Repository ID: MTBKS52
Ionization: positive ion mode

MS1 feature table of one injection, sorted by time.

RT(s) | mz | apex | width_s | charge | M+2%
112 | 298.568 | 5.0e1 | 4 | - | -
112 | 119.052 | 4.2e1 | 3 | - | -
112 | 308.583 | 3.2e1 | 4 | - | -
112 | 275.567 | 3.0e1 | 5 | - | -
112 | 213.127 | 2.0e1 | 5 | - | -
112 | 539.140 | 1.7e1 | 3 | - | -
112 | 102.021 | 6.1e0 | 6 | - | -
113 | 241.157 | 4.9e1 | 7 | 1 | -
113 | 152.058 | 3.6e1 | 4 | - | -
113 | 381.087 | 1.7e1 | 6 | - | -
113 | 362.017 | 7.7e0 | 4 | - | -
113 | 328.157 | 2.1e1 | 3 | - | -
113 | 221.097 | 1.7e1 | 4 | - | -
114 | 145.968 | 7.1e0 | 5 | - | -
114 | 247.134 | 3.2e1 | 3 | - | -
116 | 169.017 | 4.8e1 | 6 | - | -
116 | 130.967 | 1.9e1 | 4 | - | -
117 | 462.258 | 3.7e1 | 3 | - | -
117 | 260.163 | 3.5e1 | 7 | - | -
119 | 165.054 | 9.1e0 | 3 | - | -
120 | 307.089 | 3.1e1 | 6 | - | -
120 | 153.077 | 1.9e1 | 2 | - | -
121 | 260.208 | 8.1e0 | 5 | - | -
121 | 116.073 | 2.7e1 | 5 | - | -
122 | 322.086 | 2.1e1 | 5 | - | -
123 | 186.956 | 1.0e1 | 7 | - | -
123 | 259.077 | 8.1e0 | 4 | - | -
124 | 102.093 | 2.2e1 | 25 | - | -
124 | 130.050 | 1.2e1 | 8 | - | -
124 | 114.074 | 6.9e0 | 3 | - | -
125 | 239.108 | 3.2e1 | 4 | - | -
125 | 111.020 | 1.0e1 | 10 | - | -
126 | 158.964 | 4.1e1 | 15 | - | -
126 | 288.222 | 9.1e0 | 4 | - | -
126 | 112.959 | 8.7e0 | 3 | - | -
126 | 111.970 | 6.1e0 | 3 | - | -
127 | 184.066 | 1.8e1 | 4 | - | -
127 | 320.188 | 9.1e0 | 2 | - | -
128 | 333.193 | 8.1e0 | 6 | - | -
129 | 269.113 | 1.3e1 | 4 | - | -
129 | 114.070 | 1.2e1 | 5 | - | -
129 | 114.980 | 8.1e0 | 5 | - | -
130 | 364.052 | 9.1e0 | 3 | - | -
130 | 385.026 | 7.1e0 | 3 | - | -
130 | 478.108 | 4.0e1 | 4 | - | -
130 | 338.078 | 8.1e0 | 4 | - | -
130 | 148.066 | 7.1e0 | 4 | - | -
131 | 366.134 | 1.5e1 | 2 | - | -
131 | 158.005 | 1.1e1 | 5 | - | -
132 | 152.054 | 1.0e1 | 5 | - | -
133 | 189.127 | 2.0e1 | 2 | - | -
133 | 304.151 | 8.1e0 | 8 | - | -
134 | 574.131 | 2.3e1 | 6 | - | -
134 | 137.061 | 7.4e0 | 4 | - | -
134 | 193.925 | 7.1e0 | 6 | - | -
135 | 115.967 | 9.1e0 | 5 | - | -
135 | 130.969 | 2.3e1 | 17 | - | -
135 | 160.082 | 1.5e1 | 3 | - | -
135 | 201.014 | 9.1e0 | 5 | - | -
136 | 323.067 | 2.2e1 | 3 | - | -
137 | 158.007 | 1.6e1 | 5 | - | -
137 | 114.969 | 8.1e0 | 4 | - | -
138 | 347.202 | 2.2e1 | 4 | - | -
138 | 114.078 | 9.6e0 | 3 | - | -
139 | 111.024 | 1.3e1 | 3 | - | -
139 | 268.104 | 2.7e1 | 4 | - | -
139 | 120.083 | 6.7e0 | 4 | - | -
140 | 113.966 | 4.7e1 | 21 | - | -
141 | 128.954 | 2.5e1 | 12 | - | -
141 | 185.992 | 1.4e1 | 4 | - | -
141 | 128.951 | 2.2e1 | 6 | - | -
142 | 111.017 | 1.0e1 | 4 | - | -
142 | 158.963 | 5.0e1 | 10 | - | -
144 | 158.003 | 1.7e1 | 4 | - | -
145 | 268.114 | 1.3e1 | 9 | - | -
145 | 328.199 | 4.2e1 | 4 | - | -
145 | 128.957 | 2.5e1 | 4 | - | -
145 | 535.127 | 2.1e1 | 3 | - | -
145 | 121.088 | 1.8e1 | 2 | - | -
146 | 305.126 | 2.4e1 | 4 | - | -
147 | 155.007 | 2.5e1 | 8 | - | -
147 | 186.964 | 2.2e1 | 8 | - | -
147 | 138.059 | 1.3e1 | 3 | - | -
147 | 215.144 | 1.7e1 | 3 | - | -
148 | 478.134 | 9.7e0 | 3 | - | -
148 | 159.969 | 8.1e0 | 2 | - | -
148 | 114.077 | 7.1e0 | 4 | - | -
150 | 286.177 | 2.1e1 | 3 | - | -
150 | 171.153 | 8.1e0 | 4 | - | -
150 | 111.022 | 1.5e1 | 7 | - | -
150 | 116.068 | 7.1e0 | 4 | - | -
151 | 279.110 | 3.3e1 | 4 | - | -
153 | 131.050 | 3.5e1 | 4 | - | -
153 | 149.063 | 3.0e1 | 2 | - | -
153 | 154.999 | 2.2e1 | 3 | - | -
153 | 143.964 | 8.1e0 | 3 | - | -
153 | 114.974 | 1.6e1 | 5 | - | -
153 | 139.969 | 1.1e1 | 4 | - | -
154 | 110.014 | 7.1e0 | 4 | - | -
155 | 137.064 | 3.1e1 | 2 | - | -
